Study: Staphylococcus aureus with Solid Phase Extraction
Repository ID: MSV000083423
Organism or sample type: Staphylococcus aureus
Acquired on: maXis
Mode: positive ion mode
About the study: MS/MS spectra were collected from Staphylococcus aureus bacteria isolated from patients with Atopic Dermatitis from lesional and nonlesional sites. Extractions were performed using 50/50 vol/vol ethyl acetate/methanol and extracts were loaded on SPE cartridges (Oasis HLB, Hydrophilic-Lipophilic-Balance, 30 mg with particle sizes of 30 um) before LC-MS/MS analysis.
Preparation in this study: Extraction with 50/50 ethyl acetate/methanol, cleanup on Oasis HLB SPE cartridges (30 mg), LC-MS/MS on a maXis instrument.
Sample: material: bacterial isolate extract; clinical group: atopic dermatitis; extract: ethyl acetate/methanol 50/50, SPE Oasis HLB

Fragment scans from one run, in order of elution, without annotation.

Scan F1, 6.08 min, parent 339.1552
339.154 | 100; 337.201 | 12; 337.166 | 15; 299.162 | 36; 278.977 | 14; 237.141 | 16; 164.937 | 14; 142.941 | 19

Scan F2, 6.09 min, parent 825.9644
825.975 | 100; 823.452 | 6; 770.427 | 6; 693.899 | 6; 691.008 | 9; 684.785 | 10; 639.106 | 8; 583.918 | 3; 581.932 | 9; 553.946 | 9; 470.944 | 15; 438.978 | 15; 411.934 | 6; 386.964 | 12; 377.907 | 19; 358.168 | 14; 355.908 | 18; 310.885 | 14; 305.859 | 13; 299.261 | 13; 293.894 | 19; 286.846 | 8; 266.869 | 10; 264.889 | 11; 247.938 | 9; 245.885 | 11; 133.005 | 3

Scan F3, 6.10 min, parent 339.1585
339.154 | 100; 337.308 | 5; 337.266 | 12; 337.239 | 10; 317.772 | 4; 317.161 | 12; 299.159 | 57; 295.080 | 11; 281.089 | 12; 279.119 | 13; 139.030 | 14

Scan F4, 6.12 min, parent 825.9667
825.960 | 100; 773.971 | 6; 767.452 | 9; 711.987 | 14; 693.963 | 21; 693.908 | 12; 687.360 | 8; 585.936 | 8; 582.909 | 13; 581.955 | 8; 547.283 | 9; 500.895 | 13; 470.907 | 14; 467.926 | 14; 448.924 | 8; 431.956 | 8; 430.779 | 7; 406.949 | 13; 394.240 | 7; 339.892 | 14; 339.155 | 14; 263.898 | 12; 245.869 | 12; 241.835 | 20; 230.926 | 12; 228.907 | 11; 227.918 | 15; 198.971 | 16

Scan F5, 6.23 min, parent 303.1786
303.176 | 100; 263.990 | 5; 237.095 | 13; 221.120 | 20; 171.017 | 22

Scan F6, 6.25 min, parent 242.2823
242.286 | 100

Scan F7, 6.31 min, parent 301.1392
301.136 | 100; 299.263 | 4; 192.001 | 6

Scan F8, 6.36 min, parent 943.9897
943.986 | 100; 929.005 | 5; 832.048 | 7; 759.159 | 4; 742.664 | 5; 737.695 | 14; 619.128 | 15; 566.812 | 5; 527.071 | 11; 342.849 | 8; 248.986 | 7

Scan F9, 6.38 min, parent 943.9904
943.988 | 100; 925.122 | 8; 848.251 | 5; 767.487 | 21; 755.952 | 12; 419.021 | 13; 325.181 | 22; 212.095 | 16

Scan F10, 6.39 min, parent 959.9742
959.972 | 100; 958.042 | 15; 957.730 | 8; 956.540 | 7; 948.669 | 5; 802.728 | 16; 757.397 | 9; 704.591 | 13; 520.618 | 7; 451.240 | 13; 422.040 | 5; 371.191 | 8; 322.932 | 14; 294.852 | 10; 275.904 | 13; 198.975 | 18

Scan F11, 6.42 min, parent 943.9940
943.994 | 100; 928.929 | 5; 902.016 | 4; 900.789 | 6; 837.822 | 15; 702.994 | 4; 685.316 | 5; 593.063 | 5; 432.796 | 5; 420.858 | 5; 325.270 | 7; 208.143 | 5

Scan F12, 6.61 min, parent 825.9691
825.968 | 100; 823.039 | 11; 767.433 | 7; 584.925 | 10; 582.972 | 9; 581.939 | 19; 581.890 | 10; 581.614 | 9; 561.922 | 7; 474.744 | 9; 469.928 | 11; 448.202 | 9; 438.188 | 9; 427.911 | 10; 359.905 | 10; 337.891 | 9; 302.979 | 12; 266.892 | 15; 252.932 | 15; 247.880 | 8; 247.082 | 12; 246.921 | 11; 245.897 | 12; 244.089 | 15; 235.977 | 11; 226.944 | 12; 217.101 | 19; 191.958 | 9

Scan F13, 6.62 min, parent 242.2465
242.247 | 100; 184.110 | 2

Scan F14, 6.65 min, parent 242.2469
242.284 | 20; 242.247 | 100; 242.215 | 8; 242.186 | 6; 242.062 | 7; 241.226 | 7; 241.109 | 4

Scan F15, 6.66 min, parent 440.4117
440.415 | 100; 341.324 | 16; 340.320 | 9; 340.278 | 15; 301.141 | 11; 288.882 | 17; 284.279 | 16; 283.268 | 26; 283.233 | 9; 268.751 | 16; 140.978 | 18

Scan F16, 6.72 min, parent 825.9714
825.968 | 100; 823.503 | 12; 823.008 | 10; 756.381 | 7; 713.955 | 7; 658.000 | 12; 581.942 | 18; 581.898 | 10; 559.912 | 10; 516.804 | 14; 471.925 | 8; 455.963 | 8; 429.912 | 12; 424.890 | 7; 348.931 | 14; 296.888 | 8; 295.035 | 21; 287.881 | 10; 287.189 | 11; 272.943 | 19; 263.905 | 15; 262.913 | 11; 252.927 | 14; 247.891 | 13; 228.895 | 10; 222.136 | 16; 200.103 | 13; 175.094 | 11

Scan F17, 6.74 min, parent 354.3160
354.315 | 50; 352.330 | 5; 352.237 | 5; 349.316 | 6; 347.188 | 5; 337.272 | 6; 332.301 | 24; 332.146 | 6; 331.302 | 100; 314.289 | 6; 313.288 | 20; 309.979 | 6; 309.215 | 6; 276.984 | 5; 254.746 | 7; 253.288 | 5; 239.248 | 7; 232.104 | 6; 231.148 | 6; 230.144 | 15; 230.120 | 8; 226.953 | 7; 226.875 | 7; 158.966 | 9; 131.096 | 6; 107.944 | 5; 80.942 | 6; 77.003 | 7

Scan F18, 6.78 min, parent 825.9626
825.953 | 100; 823.003 | 11; 767.465 | 14; 695.978 | 10; 695.252 | 7; 693.907 | 10; 665.484 | 12; 658.028 | 11; 590.979 | 7; 581.924 | 24; 557.275 | 11; 470.899 | 9; 375.155 | 12; 339.934 | 12; 339.248 | 12; 310.879 | 16; 265.912 | 14; 260.936 | 15; 256.976 | 10; 248.898 | 19; 245.906 | 16; 245.881 | 15; 243.890 | 19; 196.863 | 21

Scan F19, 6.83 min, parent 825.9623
825.960 | 100; 823.545 | 12; 815.414 | 12; 775.831 | 6; 767.504 | 14; 739.360 | 5; 693.942 | 4; 673.940 | 7; 584.934 | 8; 583.953 | 5; 582.932 | 7; 563.943 | 8; 561.937 | 6; 547.192 | 6; 454.844 | 7; 451.150 | 13; 427.910 | 8; 411.946 | 7; 405.905 | 11; 357.900 | 6; 275.897 | 9; 274.889 | 8; 272.914 | 14; 258.974 | 9; 256.962 | 12; 246.915 | 10; 226.016 | 8; 123.079 | 14

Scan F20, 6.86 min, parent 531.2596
531.260 | 100; 515.233 | 16; 487.311 | 14; 415.865 | 14; 375.159 | 16; 230.019 | 12; 181.064 | 13

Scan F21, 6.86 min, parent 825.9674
823.161 | 40; 802.944 | 30; 716.993 | 37; 693.964 | 43; 594.565 | 52; 584.923 | 63; 581.948 | 36; 571.251 | 61; 551.499 | 72; 539.432 | 49; 531.280 | 57; 470.901 | 51; 358.855 | 46; 355.910 | 36; 321.954 | 94; 319.180 | 81; 195.953 | 100; 166.952 | 66

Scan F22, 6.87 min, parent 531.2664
522.554 | 28; 501.245 | 48; 487.300 | 35; 432.227 | 100; 376.165 | 80; 375.165 | 92; 319.097 | 63

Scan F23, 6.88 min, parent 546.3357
531.220 | 11; 509.271 | 10; 505.004 | 9; 488.297 | 24; 487.292 | 69; 485.553 | 3; 432.239 | 17; 431.234 | 38; 392.071 | 10; 376.177 | 35; 375.173 | 100; 375.124 | 13; 320.106 | 29; 319.115 | 14; 319.086 | 27; 300.134 | 12; 281.057 | 11; 263.068 | 27; 263.035 | 33; 262.997 | 14; 241.064 | 13; 119.084 | 26

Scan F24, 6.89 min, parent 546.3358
509.278 | 13; 509.250 | 12; 494.250 | 4; 489.320 | 8; 488.293 | 49; 487.300 | 100; 487.167 | 8; 437.092 | 9; 432.247 | 34; 432.195 | 12; 431.233 | 53; 415.191 | 16; 377.165 | 19; 376.766 | 6; 376.182 | 30; 375.162 | 43; 366.833 | 11; 320.117 | 15; 319.111 | 91; 264.042 | 16; 263.045 | 91; 261.041 | 13; 224.979 | 11; 195.165 | 6

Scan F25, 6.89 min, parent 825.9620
824.391 | 45; 804.990 | 100; 767.494 | 73; 727.093 | 42; 693.941 | 49; 693.908 | 55; 677.122 | 48; 586.010 | 25; 585.042 | 27; 581.963 | 82; 581.914 | 55; 566.950 | 40; 532.287 | 85; 531.265 | 57; 475.252 | 69; 470.929 | 54; 467.913 | 78; 452.946 | 82; 361.228 | 60; 358.889 | 52; 357.892 | 75; 351.962 | 55; 329.198 | 69; 315.895 | 22; 283.159 | 49; 266.885 | 69; 263.899 | 51; 245.884 | 78

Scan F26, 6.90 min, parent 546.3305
509.277 | 15; 489.300 | 7; 489.242 | 7; 488.314 | 34; 488.267 | 15; 487.289 | 100; 487.142 | 9; 487.111 | 6; 478.847 | 6; 431.231 | 16; 393.177 | 5; 376.182 | 23; 375.168 | 57; 375.106 | 9; 328.913 | 9; 320.117 | 11; 319.107 | 17; 319.075 | 12; 263.040 | 63; 245.043 | 10; 119.084 | 15

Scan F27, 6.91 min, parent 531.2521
531.259 | 100; 519.079 | 4; 488.315 | 13; 461.821 | 17; 369.171 | 16; 361.908 | 7; 357.773 | 5; 319.111 | 8; 236.963 | 5

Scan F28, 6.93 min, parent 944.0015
944.000 | 100; 941.342 | 7; 941.022 | 3; 940.508 | 9; 852.882 | 9; 804.204 | 3; 716.166 | 7; 692.743 | 2; 666.101 | 2; 663.444 | 9; 531.258 | 8; 309.191 | 12; 143.152 | 2; 143.079 | 2; 137.934 | 3

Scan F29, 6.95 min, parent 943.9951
941.314 | 47; 940.654 | 44; 883.364 | 13; 873.414 | 22; 824.706 | 38; 765.359 | 23; 652.259 | 43; 595.676 | 26; 445.960 | 100

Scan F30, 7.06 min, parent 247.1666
165.111 | 27; 124.085 | 100

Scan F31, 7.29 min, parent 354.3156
354.317 | 36; 350.323 | 5; 331.303 | 100; 321.216 | 19; 313.284 | 28; 312.287 | 15; 268.247 | 16; 254.141 | 18; 181.086 | 12; 147.082 | 26; 141.112 | 12; 131.083 | 19

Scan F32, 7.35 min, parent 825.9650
825.961 | 100; 823.020 | 10; 813.573 | 8; 813.286 | 29; 767.518 | 11; 767.471 | 40; 695.975 | 16; 695.903 | 11; 693.964 | 15; 678.617 | 10; 561.948 | 17; 475.203 | 13; 471.920 | 21; 469.929 | 14; 427.920 | 13; 414.874 | 12; 388.939 | 19; 371.274 | 14; 355.907 | 15; 355.207 | 18; 341.952 | 15; 335.915 | 24; 264.866 | 20; 198.973 | 18; 191.958 | 24; 158.904 | 27

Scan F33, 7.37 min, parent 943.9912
943.986 | 100; 940.636 | 11; 680.386 | 11; 619.833 | 11; 422.767 | 5; 350.818 | 11; 261.167 | 17

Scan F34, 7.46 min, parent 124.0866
124.147 | 2; 124.087 | 100; 124.064 | 11; 123.086 | 27

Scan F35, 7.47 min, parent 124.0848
124.086 | 100; 124.032 | 5; 123.086 | 14; 123.057 | 32

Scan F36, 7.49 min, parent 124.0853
124.086 | 100; 123.078 | 10

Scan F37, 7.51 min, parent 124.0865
124.087 | 100; 85.279 | 5

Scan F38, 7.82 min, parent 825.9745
825.967 | 100; 823.494 | 13; 821.974 | 13; 790.900 | 11; 769.387 | 7; 767.487 | 12; 691.296 | 9; 583.922 | 29; 561.894 | 12; 556.865 | 12; 523.471 | 16; 503.295 | 18; 489.920 | 11; 473.014 | 5; 456.980 | 11; 451.910 | 17; 426.253 | 6; 385.383 | 16; 359.888 | 9; 270.953 | 15; 266.877 | 13; 263.896 | 11; 226.999 | 20; 216.924 | 11

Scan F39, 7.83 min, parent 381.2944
381.290 | 100; 351.109 | 3; 321.137 | 12; 320.207 | 6; 235.104 | 12; 127.149 | 11; 125.974 | 18

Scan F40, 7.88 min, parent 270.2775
270.276 | 100; 228.987 | 3

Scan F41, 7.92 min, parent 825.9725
825.977 | 100; 803.641 | 4; 767.537 | 18; 767.482 | 10; 740.445 | 14; 693.951 | 14; 673.943 | 10; 581.924 | 10; 551.492 | 22; 527.102 | 16; 524.470 | 12; 523.460 | 6; 489.918 | 10; 477.009 | 8; 467.137 | 15; 447.937 | 24; 412.796 | 9; 386.945 | 12; 386.247 | 18; 385.217 | 12; 304.922 | 12; 271.005 | 5; 255.906 | 18; 247.894 | 19; 245.888 | 20; 232.939 | 18

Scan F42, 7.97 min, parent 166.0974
125.066 | 100; 124.076 | 34; 107.041 | 61

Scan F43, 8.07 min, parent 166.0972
166.100 | 100; 139.116 | 13; 125.091 | 14; 124.086 | 50

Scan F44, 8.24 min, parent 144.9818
144.980 | 100; 121.963 | 17

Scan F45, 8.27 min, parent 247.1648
247.161 | 84; 228.184 | 9; 206.142 | 31; 189.111 | 16; 165.107 | 12; 128.097 | 6; 125.092 | 12; 124.084 | 100; 107.963 | 14; 80.948 | 10

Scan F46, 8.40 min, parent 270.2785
270.276 | 100; 231.168 | 14

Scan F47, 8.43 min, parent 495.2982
495.297 | 100; 493.548 | 5; 493.349 | 5; 460.873 | 3; 452.726 | 6; 424.029 | 4; 413.036 | 4; 406.818 | 3; 235.127 | 4; 227.086 | 4

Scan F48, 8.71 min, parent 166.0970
166.096 | 100; 124.086 | 11

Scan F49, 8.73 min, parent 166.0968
166.096 | 100; 124.086 | 48

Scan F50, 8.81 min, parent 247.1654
247.162 | 89; 206.141 | 22; 189.158 | 5; 125.090 | 19; 124.085 | 100

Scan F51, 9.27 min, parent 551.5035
551.496 | 100; 549.214 | 11; 535.447 | 3; 492.327 | 9; 327.915 | 9; 320.105 | 3; 81.073 | 17
